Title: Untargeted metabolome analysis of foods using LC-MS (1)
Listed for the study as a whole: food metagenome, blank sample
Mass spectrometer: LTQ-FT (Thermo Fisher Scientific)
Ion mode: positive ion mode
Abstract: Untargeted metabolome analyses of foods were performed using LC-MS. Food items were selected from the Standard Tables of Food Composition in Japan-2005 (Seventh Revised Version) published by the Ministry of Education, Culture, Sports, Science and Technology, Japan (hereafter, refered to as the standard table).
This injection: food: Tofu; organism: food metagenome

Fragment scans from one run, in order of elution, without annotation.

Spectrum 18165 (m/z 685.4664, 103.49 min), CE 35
667.544|139 / 586.600|141 / 585.480|1000 / 571.552|575 / 391.297|513 / 389.235|119 /
373.368|386 / 335.251|365 / 333.250|148 / 317.346|359

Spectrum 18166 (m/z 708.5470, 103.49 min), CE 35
690.346|37 / 677.284|265 / 663.514|68 / 645.732|55 / 627.529|542 / 609.636|54 /
545.520|1000 / 527.492|48 / 505.306|190 / 383.351|44

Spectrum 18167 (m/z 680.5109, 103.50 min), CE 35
663.840|1000 / 662.947|678 / 653.631|463 / 617.862|534 / 614.063|589 / 596.900|445 /
387.421|557 / 373.212|794 / 369.335|854 / 331.154|452

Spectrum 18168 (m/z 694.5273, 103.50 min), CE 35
678.459|119 / 665.426|165 / 647.420|321 / 629.558|1000 / 628.558|139 / 611.634|228 /
547.422|949 / 546.404|530 / 545.387|168 / 531.493|134

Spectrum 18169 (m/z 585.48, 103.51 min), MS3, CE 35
529.625|358 / 403.776|57 / 394.525|54 / 373.279|892 / 318.080|66 / 317.303|1000 /
204.637|77

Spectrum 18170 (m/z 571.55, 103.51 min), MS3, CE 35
445.434|42 / 381.023|132 / 373.407|422 / 317.374|1000 / 277.148|89 / 220.140|161

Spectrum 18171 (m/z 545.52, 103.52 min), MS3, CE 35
527.076|189 / 431.441|291 / 351.367|328 / 277.206|1000 / 235.304|463 / 227.218|184 /
217.249|214 / 199.212|356 / 179.032|569 / 156.965|277

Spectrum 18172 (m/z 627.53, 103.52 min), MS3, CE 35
609.425|670 / 553.300|176 / 527.288|222 / 513.595|577 / 351.133|126 / 333.337|171 /
295.255|411 / 277.284|1000 / 259.337|231 / 179.242|161

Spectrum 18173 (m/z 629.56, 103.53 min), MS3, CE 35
611.587|1000 / 601.281|196 / 575.578|269 / 555.680|332 / 278.982|290 / 278.237|376 /
277.129|502 / 275.492|443 / 261.277|261 / 259.202|202

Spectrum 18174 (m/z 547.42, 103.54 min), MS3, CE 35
529.630|233 / 528.932|292 / 422.454|176 / 318.321|184 / 279.305|348 / 278.243|998 /
277.235|1000 / 235.308|149 / 181.018|311 / 179.401|193

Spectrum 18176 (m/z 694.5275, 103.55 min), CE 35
663.478|59 / 645.455|110 / 627.439|469 / 609.684|39 / 545.401|1000 / 505.341|82 /
351.251|40

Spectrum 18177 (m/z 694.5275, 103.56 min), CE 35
664.471|66 / 663.416|51 / 646.500|162 / 645.448|84 / 628.542|457 / 627.507|417 /
546.414|982 / 545.381|1000 / 506.472|60 / 505.369|92

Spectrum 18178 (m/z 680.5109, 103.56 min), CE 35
662.674|755 / 661.678|935 / 649.032|909 / 644.744|573 / 631.624|863 / 630.808|758 /
627.488|883 / 613.737|496 / 545.391|1000 / 423.387|573

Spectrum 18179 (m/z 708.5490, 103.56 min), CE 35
677.196|604 / 663.463|54 / 659.571|61 / 645.384|92 / 627.586|420 / 609.547|42 /
545.395|1000 / 505.405|306 / 383.350|101 / 351.304|49

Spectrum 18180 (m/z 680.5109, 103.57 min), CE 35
664.342|257 / 663.693|549 / 631.150|530 / 614.574|359 / 425.284|344 / 389.223|290 /
387.415|278 / 373.309|217 / 369.257|1000 / 331.325|269

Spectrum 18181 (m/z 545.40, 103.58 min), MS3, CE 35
527.506|172 / 453.502|42 / 429.333|37 / 295.167|300 / 277.259|1000 / 259.222|57 /
251.119|55 / 241.311|53 / 189.172|47 / 179.180|175

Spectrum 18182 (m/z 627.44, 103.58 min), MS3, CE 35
609.528|461 / 553.473|77 / 527.297|49 / 517.412|68 / 513.554|99 / 351.449|102 /
347.219|49 / 295.299|152 / 277.274|1000 / 259.328|91

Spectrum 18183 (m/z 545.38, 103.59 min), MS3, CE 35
527.454|189 / 351.363|65 / 295.216|131 / 277.228|1000 / 259.367|58 / 251.258|49 /
241.349|90 / 187.179|37 / 179.120|273 / 160.996|38

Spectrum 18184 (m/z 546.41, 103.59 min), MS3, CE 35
528.445|321 / 527.535|102 / 491.489|71 / 296.332|124 / 295.324|266 / 278.269|558 /
277.318|1000 / 260.284|131 / 241.714|105 / 179.088|325

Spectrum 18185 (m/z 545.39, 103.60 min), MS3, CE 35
527.539|125 / 431.517|71 / 333.363|95 / 295.216|452 / 277.253|1000 / 259.227|131 /
231.115|108 / 199.125|70 / 179.104|514 / 171.262|180

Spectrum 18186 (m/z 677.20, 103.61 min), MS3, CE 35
659.685|53 / 621.621|53 / 613.328|76 / 591.778|31 / 528.176|45 / 517.513|33 /
505.418|1000 / 383.246|115

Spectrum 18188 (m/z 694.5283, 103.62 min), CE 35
677.021|71 / 663.317|58 / 645.489|124 / 644.519|39 / 627.424|476 / 609.610|34 /
545.469|1000 / 505.487|69 / 351.361|55

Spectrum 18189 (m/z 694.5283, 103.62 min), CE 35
663.441|70 / 646.474|38 / 645.351|144 / 628.516|121 / 627.442|395 / 609.491|46 /
546.410|200 / 545.418|1000 / 505.469|50 / 351.308|43

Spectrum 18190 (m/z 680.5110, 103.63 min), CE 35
663.547|347 / 662.822|729 / 661.949|264 / 649.388|364 / 645.395|921 / 630.858|599 /
627.382|1000 / 559.820|284 / 508.435|220 / 507.333|233

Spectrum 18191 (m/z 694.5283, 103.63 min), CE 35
665.309|177 / 647.430|408 / 629.552|1000 / 628.923|434 / 611.470|291 / 547.561|709 /
546.525|507 / 545.449|164 / 531.483|292 / 491.543|201

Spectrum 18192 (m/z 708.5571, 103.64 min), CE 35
677.312|1000 / 663.193|58 / 659.437|62 / 645.508|74 / 641.611|34 / 627.427|406 /
545.463|785 / 505.394|395 / 383.358|152 / 351.298|41

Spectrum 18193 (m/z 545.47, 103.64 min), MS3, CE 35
527.290|102 / 295.184|197 / 277.258|1000 / 259.287|51 / 251.111|37 / 241.204|52 /
179.155|104 / 161.236|34

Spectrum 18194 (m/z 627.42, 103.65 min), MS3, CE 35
609.728|655 / 553.615|123 / 535.722|158 / 419.474|142 / 351.367|416 / 295.219|223 /
277.256|1000 / 259.289|166 / 231.294|119 / 179.069|142

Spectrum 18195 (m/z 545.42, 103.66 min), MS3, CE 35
527.445|106 / 453.427|45 / 351.249|59 / 295.237|140 / 277.247|1000 / 259.223|85 /
241.349|57 / 179.137|102

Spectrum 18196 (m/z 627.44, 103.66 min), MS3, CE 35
609.585|992 / 543.048|117 / 513.529|296 / 367.102|131 / 295.316|245 / 277.388|1000 /
276.747|188 / 273.360|190 / 265.068|240 / 241.448|253
